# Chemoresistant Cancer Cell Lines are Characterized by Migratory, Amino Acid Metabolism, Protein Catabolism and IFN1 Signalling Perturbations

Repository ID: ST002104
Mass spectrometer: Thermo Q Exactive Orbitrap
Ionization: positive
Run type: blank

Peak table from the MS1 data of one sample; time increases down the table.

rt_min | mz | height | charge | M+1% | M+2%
12.68 | 279.1589 | 5.6e5 | - | - | -
12.68 | 227.1874 | 4.7e5 | - | - | -
12.68 | 146.9351 | 4.5e5 | - | - | -
12.70 | 145.0267 | 1.1e6 | - | - | -
12.70 | 217.0332 | 5.4e5 | - | - | -
12.70 | 250.1186 | 4.2e5 | - | - | -
12.71 | 674.8386 | 3.6e5 | - | - | -
12.73 | 356.2793 | 6.2e5 | - | - | -
12.73 | 145.8686 | 3.8e5 | - | - | -
12.74 | 233.9393 | 6.8e5 | - | - | -
12.74 | 343.3064 | 4.3e5 | - | - | -
12.77 | 146.1177 | 4.3e5 | - | - | -
12.77 | 412.7829 | 4.1e5 | - | - | -
12.79 | 233.9536 | 4.0e5 | - | - | -
12.79 | 105.9574 | 3.3e5 | - | - | -
12.79 | 758.8184 | 2.8e5 | - | - | -
12.80 | 146.9995 | 1.0e6 | - | - | -
12.80 | 705.8373 | 4.7e5 | - | - | -
12.85 | 424.7420 | 5.7e5 | - | - | -
12.85 | 326.8635 | 4.7e5 | - | - | -
12.85 | 242.7920 | 4.3e5 | - | - | -
12.85 | 92.0583 | 3.7e5 | - | - | -
12.86 | 175.1191 | 7.5e5 | - | - | -
12.86 | 331.7563 | 4.9e5 | - | - | -
12.86 | 968.7753 | 4.8e5 | - | - | -
12.86 | 151.0968 | 3.5e5 | - | - | -
12.86 | 326.8284 | 2.5e5 | - | - | -
12.88 | 147.0028 | 7.6e5 | - | - | -
12.88 | 153.8594 | 5.7e5 | - | - | -
12.88 | 85.0639 | 2.8e5 | - | - | -
12.89 | 178.1225 | 7.6e5 | - | - | -
12.89 | 464.3347 | 7.1e5 | - | - | -
12.92 | 212.0741 | 6.4e5 | - | - | -
12.94 | 246.8762 | 1.1e6 | - | - | -
12.94 | 374.7493 | 4.6e5 | - | - | -
12.94 | 130.0862 | 4.3e5 | - | - | -
12.94 | 331.8129 | 4.1e5 | - | - | -
12.94 | 419.0563 | 3.3e5 | - | - | -
12.94 | 245.1860 | 3.2e5 | - | - | -
12.95 | 188.1756 | 5.0e5 | - | - | -
12.95 | 209.9147 | 5.0e5 | - | - | -
12.95 | 150.1125 | 4.3e5 | - | - | -
12.95 | 128.9579 | 2.9e5 | - | - | -
12.97 | 277.2295 | 6.5e5 | - | - | -
12.97 | 477.3313 | 5.8e5 | - | - | -
12.97 | 375.2391 | 5.0e5 | - | - | -
12.97 | 674.8377 | 3.6e5 | - | - | -
12.97 | 831.8108 | 2.8e5 | - | - | -
12.97 | 370.7526 | 2.8e5 | - | - | -
12.98 | 235.8883 | 6.9e5 | - | - | -
13.00 | 462.3499 | 4.8e5 | - | - | -
13.01 | 158.1541 | 4.4e5 | - | - | -
13.01 | 145.8689 | 4.1e5 | - | - | -
13.01 | 89.0710 | 3.0e5 | - | - | -
13.03 | 194.0846 | 3.2e5 | - | - | -
13.04 | 130.0862 | 4.7e5 | - | - | -
13.04 | 258.1098 | 4.1e5 | - | - | -
13.04 | 236.0730 | 3.4e5 | - | - | -
13.04 | 352.7538 | 3.1e5 | - | - | -
13.06 | 146.9585 | 8.9e5 | - | - | -
13.06 | 147.0041 | 8.7e5 | - | - | -
13.06 | 178.0861 | 6.0e5 | - | - | -
13.06 | 472.3765 | 5.8e5 | - | - | -
13.06 | 146.9349 | 5.3e5 | - | - | -
13.09 | 335.8090 | 4.7e5 | - | - | -
13.11 | 88.0757 | 6.1e5 | - | - | -
13.11 | 413.2884 | 5.9e5 | - | - | -
13.12 | 349.7662 | 5.8e5 | - | - | -
13.14 | 1052.7588 | 3.8e5 | - | - | -
13.14 | 351.2277 | 3.8e5 | - | - | -
13.15 | 831.8107 | 5.2e5 | - | - | -
13.15 | 621.3822 | 3.5e5 | - | - | -
13.17 | 422.7440 | 7.4e5 | - | - | -
13.17 | 789.8194 | 5.0e5 | - | - | -
13.17 | 383.2174 | 4.2e5 | - | - | -
13.17 | 222.1122 | 4.2e5 | - | - | -
13.17 | 250.1184 | 3.7e5 | - | - | -
13.18 | 89.1073 | 6.4e5 | - | - | -
13.18 | 233.8906 | 5.8e5 | - | - | -
13.18 | 147.0294 | 5.3e5 | - | - | -
13.20 | 621.8560 | 4.7e5 | - | - | -
13.20 | 186.1240 | 4.7e5 | - | - | -
13.20 | 144.1027 | 3.7e5 | - | - | -
13.21 | 103.9505 | 4.4e5 | - | - | -
13.21 | 256.0590 | 4.2e5 | - | - | -
13.21 | 118.0906 | 3.8e5 | - | - | -
13.24 | 113.0710 | 3.0e5 | - | - | -
13.26 | 146.9999 | 1.0e6 | - | - | -
13.26 | 464.8360 | 5.5e5 | - | - | -
13.26 | 233.9535 | 4.2e5 | - | - | -
13.26 | 128.9351 | 4.0e5 | - | - | -
13.29 | 114.0915 | 2.8e5 | - | - | -
13.30 | 351.2277 | 4.4e5 | - | - | -
13.30 | 422.7436 | 3.4e5 | - | - | -
13.33 | 128.9632 | 6.7e5 | - | - | -
13.33 | 146.9646 | 6.6e5 | - | - | -
13.33 | 1220.7270 | 3.5e5 | - | - | -
13.33 | 166.0860 | 3.4e5 | - | - | -
13.35 | 322.8672 | 4.7e5 | - | - | -
13.35 | 330.1236 | 3.5e5 | - | - | -
13.36 | 145.0294 | 1.2e6 | - | - | -
13.36 | 412.7826 | 3.0e5 | - | - | -
13.38 | 209.9148 | 5.7e5 | - | - | -
13.38 | 104.1070 | 5.0e5 | - | - | -
13.38 | 372.0108 | 2.9e5 | - | - | -
13.39 | 235.8884 | 5.5e5 | - | - | -
13.39 | 351.2729 | 4.7e5 | - | - | -
13.41 | 146.9624 | 9.6e5 | - | - | -
13.41 | 211.9132 | 6.1e5 | - | - | -
13.41 | 413.2880 | 5.6e5 | - | - | -
13.42 | 171.1492 | 3.8e5 | - | - | -
13.44 | 194.8940 | 3.0e5 | - | - | -
13.46 | 349.7663 | 3.6e5 | - | - | -
13.49 | 396.2181 | 4.7e5 | - | - | -
13.50 | 873.8011 | 7.0e5 | - | - | -
13.50 | 147.0036 | 6.6e5 | - | - | -
13.50 | 209.1650 | 3.5e5 | - | - | -
13.52 | 318.8807 | 4.8e5 | - | - | -
13.52 | 217.1057 | 4.3e5 | - | - | -
13.53 | 90.0914 | 7.6e5 | - | - | -
13.53 | 227.1873 | 5.3e5 | - | - | -
13.53 | 258.1103 | 3.8e5 | - | - | -
13.53 | 90.0550 | 3.7e5 | - | - | -
13.55 | 128.9703 | 1.2e6 | - | - | -
13.55 | 146.9576 | 1.2e6 | - | - | -
13.55 | 703.4974 | 5.1e5 | - | - | -
13.55 | 128.9147 | 4.5e5 | - | - | -
13.56 | 147.0266 | 5.5e5 | - | - | -
13.56 | 213.1236 | 4.7e5 | - | - | -
13.56 | 150.1125 | 4.5e5 | - | - | -
13.56 | 340.7388 | 4.3e5 | - | - | -
13.56 | 162.9845 | 3.0e5 | - | - | -
13.58 | 324.8656 | 5.2e5 | - | - | -
13.58 | 188.1757 | 4.9e5 | - | - | -
13.58 | 145.8685 | 3.8e5 | - | - | -
13.58 | 147.0763 | 3.5e5 | - | - | -
13.61 | 363.2447 | 5.0e5 | - | - | -
13.61 | 114.0914 | 2.3e5 | - | - | -
13.62 | 128.9148 | 6.0e5 | - | - | -
13.62 | 103.9509 | 4.2e5 | - | - | -
13.64 | 202.9216 | 3.4e5 | - | - | -
13.65 | 464.3347 | 1.1e6 | - | - | -
13.65 | 128.9913 | 5.4e5 | - | - | -
13.65 | 146.0814 | 5.1e5 | - | - | -
13.67 | 145.0288 | 9.9e5 | - | - | -
13.67 | 634.8529 | 4.9e5 | - | - | -
13.70 | 391.2838 | 6.0e5 | - | - | -
13.70 | 128.9936 | 5.9e5 | - | - | -
13.70 | 886.7941 | 4.4e5 | - | - | -
13.70 | 655.8310 | 4.0e5 | - | - | -
13.70 | 90.0552 | 3.5e5 | - | - | -
13.70 | 209.1650 | 3.4e5 | - | - | -
13.71 | 144.9584 | 9.9e5 | - | - | -
13.71 | 171.1492 | 5.7e5 | - | - | -
13.71 | 237.9235 | 5.2e5 | - | - | -
13.71 | 256.0588 | 5.1e5 | - | - | -
13.73 | 212.0846 | 5.9e5 | - | - | -
13.74 | 360.9226 | 3.5e5 | - | - | -
13.76 | 928.7549 | 6.9e5 | - | - | -
13.77 | 322.8276 | 5.8e5 | - | - | -
13.79 | 178.0862 | 5.4e5 | - | - | -
13.79 | 120.9822 | 4.8e5 | - | - | -
13.82 | 446.8744 | 3.8e5 | - | - | -
13.83 | 118.0824 | 4.4e5 | - | - | -
13.85 | 342.8861 | 5.9e5 | - | - | -
13.85 | 217.1052 | 4.7e5 | - | - | -
13.87 | 128.9135 | 7.8e5 | - | - | -
13.87 | 413.8599 | 5.8e5 | - | - | -
13.88 | 655.8319 | 6.1e5 | - | - | -
13.88 | 559.8555 | 5.9e5 | - | - | -
13.88 | 114.5308 | 3.1e5 | - | - | -
13.90 | 128.9334 | 9.3e5 | - | - | -
13.90 | 720.7739 | 6.1e5 | - | - | -
13.90 | 128.0708 | 5.1e5 | - | - | -
13.90 | 146.9567 | 4.6e5 | - | - | -
13.91 | 146.9999 | 5.9e5 | - | - | -
13.91 | 352.7547 | 4.3e5 | - | - | -
13.93 | 340.2812 | 6.4e5 | - | - | -
13.93 | 88.9788 | 5.3e5 | - | - | -
13.94 | 86.5364 | 4.9e5 | - | - | -
13.94 | 387.2489 | 4.7e5 | - | - | -
13.94 | 664.3486 | 4.6e5 | - | - | -
13.94 | 104.1070 | 4.4e5 | - | - | -
13.97 | 351.2276 | 5.6e5 | - | - | -
13.99 | 145.0286 | 1.0e6 | - | - | -
13.99 | 928.7604 | 8.4e5 | - | - | -
13.99 | 488.8704 | 6.2e5 | - | - | -
13.99 | 212.1057 | 5.5e5 | - | - | -
13.99 | 340.8632 | 4.9e5 | - | - | -
13.99 | 225.1314 | 4.5e5 | - | - | -
13.99 | 396.2181 | 4.5e5 | - | - | -
13.99 | 92.0582 | 4.4e5 | - | - | -
14.00 | 235.0802 | 6.5e5 | - | - | -
14.00 | 372.0105 | 6.0e5 | - | - | -
14.00 | 88.9781 | 5.7e5 | - | - | -
14.00 | 373.7335 | 5.6e5 | - | - | -
14.02 | 442.8740 | 5.2e5 | - | - | -
14.02 | 98.3103 | 4.4e5 | - | - | -
14.02 | 186.9567 | 4.3e5 | - | - | -
14.05 | 370.0128 | 1.1e6 | - | - | -
